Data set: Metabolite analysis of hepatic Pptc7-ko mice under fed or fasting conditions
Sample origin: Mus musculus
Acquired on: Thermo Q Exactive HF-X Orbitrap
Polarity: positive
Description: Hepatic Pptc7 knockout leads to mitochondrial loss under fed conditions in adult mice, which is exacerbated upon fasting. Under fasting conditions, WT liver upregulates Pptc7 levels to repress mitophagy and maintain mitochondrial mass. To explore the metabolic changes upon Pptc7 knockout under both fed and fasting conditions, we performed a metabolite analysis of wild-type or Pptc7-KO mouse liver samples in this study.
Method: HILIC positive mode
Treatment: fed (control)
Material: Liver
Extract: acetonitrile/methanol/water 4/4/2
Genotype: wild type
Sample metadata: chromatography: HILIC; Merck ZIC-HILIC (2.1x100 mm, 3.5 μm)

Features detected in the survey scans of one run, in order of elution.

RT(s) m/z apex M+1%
1379 144.9821 2.3e6 -
1379 146.9803 1.0e6 -
1379 118.0865 7.6e5 -
1379 192.9444 1.5e6 -
1379 722.5088 1.0e6 25
1379 199.9990 9.8e5 7
1379 394.8473 2.8e5 -
1381 112.0872 1.4e6 -
1381 115.0868 9.0e5 -
1381 165.1134 7.2e5 -
1381 84.0448 4.0e5 -
1381 128.0819 3.0e5 -
1382 166.0974 2.9e6 -
1382 153.0896 2.8e6 8
1382 109.0763 1.8e6 9
1382 189.1134 1.2e6 10
1382 197.1032 1.2e6 8
1382 152.0818 1.0e6 -
1382 141.0658 8.3e5 -
1382 194.1161 6.6e5 -
1382 133.0633 6.2e5 -
1382 239.1137 5.2e5 -
1382 97.0527 4.9e5 -
1382 124.0632 2.8e5 -
1382 192.1005 2.6e5 -
1382 123.0555 3.1e6 -
1382 84.0449 2.9e6 -
1382 74.0607 1.6e6 5
1382 72.0450 8.6e5 -
1382 115.0505 6.0e5 -
1382 268.1037 5.5e5 -
1382 196.1192 5.1e5 -
1382 139.0977 4.3e5 -
1382 211.1188 2.9e5 -
1382 139.0866 2.9e5 -
1382 188.1056 2.6e5 -
1383 96.0561 2.4e6 -
1383 121.0636 2.2e6 -
1383 105.0451 1.6e6 -
1383 138.0661 1.4e6 -
1383 200.0930 1.2e6 10
1383 71.0610 1.2e6 -
1383 82.0531 9.9e5 -
1383 220.1191 7.9e5 -
1383 80.0501 6.1e5 -
1383 80.9976 4.2e5 -
1383 166.0849 3.7e5 -
1383 116.0709 3.3e5 -
1383 178.0848 2.5e5 -
1384 125.0822 3.3e6 6
1384 108.0685 2.7e6 9
1384 243.1351 1.3e6 -
1384 279.1589 7.2e5 -
1384 262.1297 6.3e5 15
1384 191.0926 4.9e5 -
1384 216.1242 2.7e5 -
1384 137.0821 2.8e6 -
1384 110.0716 2.0e6 -
1384 174.0900 1.5e6 11
1384 175.0977 1.2e6 -
1384 129.0660 1.1e6 7
1384 82.0423 5.3e5 -
1384 173.0821 4.9e5 -
1384 391.2840 4.7e5 31
1384 188.0930 4.2e5 -
1384 177.1133 3.8e5 -
1384 165.0897 3.3e5 -
1384 145.0495 3.3e5 -
1385 122.0715 3.4e6 7
1385 82.0487 3.0e6 -
1385 97.0765 2.6e6 -
1385 148.0868 2.1e6 -
1385 100.0635 1.1e6 -
1385 160.0743 6.5e5 -
1385 154.0975 6.2e5 -
1385 159.0665 6.1e5 -
1385 81.0925 4.1e5 -
1385 126.0937 3.0e5 -
1385 177.0769 2.7e5 -
1385 68.0501 3.1e6 -
1385 112.0635 3.0e6 -
1385 112.0508 1.3e6 -
1385 126.0663 9.1e5 -
1385 79.0423 4.8e5 -
1385 193.1084 3.4e5 -
1385 106.0529 2.7e5 -
1387 183.0876 3.7e5 -
1387 144.0655 1.2e6 -
1387 126.0936 4.6e5 -
1388 102.0554 5.7e5 -
1388 177.1026 2.8e5 -
1389 133.0634 8.5e5 -
1389 114.0917 3.9e5 -
1389 124.0508 3.4e6 7
1389 68.0501 2.9e6 -
1389 112.0509 1.8e6 -
1389 97.0765 1.7e6 -
1389 108.0641 8.7e5 -
1389 109.0637 3.7e5 -
1390 97.0639 1.8e6 -
1390 181.1083 7.2e5 -
1390 111.0668 5.5e5 -
1390 152.1057 5.1e5 -
1390 139.0501 2.5e5 -
1390 84.0565 1.8e6 7
1390 190.1087 9.3e5 12
1390 166.0611 2.9e5 -
1391 101.0350 3.7e5 -
1391 100.0636 2.0e6 -
1391 113.0348 2.9e5 -
1392 137.0821 2.3e6 -
1392 111.0555 5.5e5 -
1393 167.1120 5.9e5 -
1393 127.0391 2.7e5 -
1393 112.0509 1.8e6 -
1394 134.0713 1.8e6 -
1394 69.0454 6.5e5 -
1394 109.0637 3.7e5 -
1394 176.0930 3.1e5 -
1394 138.1025 1.7e6 -
1394 180.0960 8.4e5 -
1394 81.0926 3.7e5 -
1394 137.0593 2.5e5 -
1395 111.0793 2.7e6 -
1395 147.0791 2.0e6 -
1395 100.0397 2.0e6 -
1395 92.0374 1.6e6 -
1395 152.0455 6.8e5 -
1396 167.1061 2.4e5 -
1397 85.0483 3.1e5 -
1397 219.1352 2.8e5 -
1397 68.0374 2.8e5 -
1398 179.1121 2.6e5 -
1399 109.0399 2.9e5 -
1400 165.0770 1.6e6 -
1400 126.0938 1.1e6 -
1400 124.4263 1.1e6 -
1400 123.7494 1.1e6 -
1400 72.0689 8.9e5 -
1400 123.4144 5.3e5 -
1400 122.7458 5.1e5 -
1400 140.0580 2.9e6 -
1400 162.0899 8.3e5 -
1400 140.0772 6.7e5 -
1402 136.0824 1.4e6 -
1402 122.9927 3.5e5 -
1402 124.1763 3.2e6 9
1402 178.1086 2.6e6 -
1402 156.0767 2.3e6 -
1402 122.9901 1.9e6 -
1402 123.1675 1.9e6 -
1402 151.0979 1.1e6 -
1402 169.0719 7.5e5 -
1402 82.1011 6.0e5 -
1402 82.0045 5.8e5 -
1402 123.3849 3.6e5 -
1403 130.0499 1.8e6 -
1403 119.0606 2.5e5 -
1403 138.0982 7.4e5 -
1404 100.0398 2.2e6 -
1404 123.0557 9.8e5 -
1405 79.0297 1.7e6 -
1405 95.0245 5.9e5 -
1405 150.0662 5.6e5 -
1405 256.2632 3.5e5 -
1405 122.0479 5.1e5 -
1405 221.1031 4.0e5 -
1405 136.0759 3.0e5 -
1406 143.0814 2.6e5 -
1407 97.0765 1.7e6 -
1407 123.0558 8.1e5 -
1407 106.0404 7.1e5 -
1407 160.0744 6.7e5 -
1407 147.0664 5.6e5 -
1407 150.1024 4.6e5 -
1407 148.0745 4.1e5 -
1409 164.1183 2.5e5 -
1409 141.0612 3.0e5 -
1409 141.0911 2.7e5 -
1409 127.0756 2.5e5 -
1410 123.9991 7.8e5 -
1410 82.0424 2.5e5 -
1410 83.0502 7.4e5 -
1410 123.1046 3.0e5 -
1413 124.4261 9.3e5 -
1413 123.7493 8.8e5 -
1413 122.7457 7.8e5 -
1413 123.4146 7.6e5 -
1414 68.0502 2.8e6 -
1415 95.0609 1.8e6 -
1415 122.0714 1.1e6 -
1415 97.0766 1.1e6 -
1415 96.0688 9.2e5 -
1415 175.0979 6.4e5 -
1415 106.0404 6.2e5 -
1415 160.0744 5.1e5 -
1415 69.0454 4.8e5 -
1416 126.0939 6.7e5 -
1418 95.0564 6.2e5 -
1418 123.1510 2.6e5 -
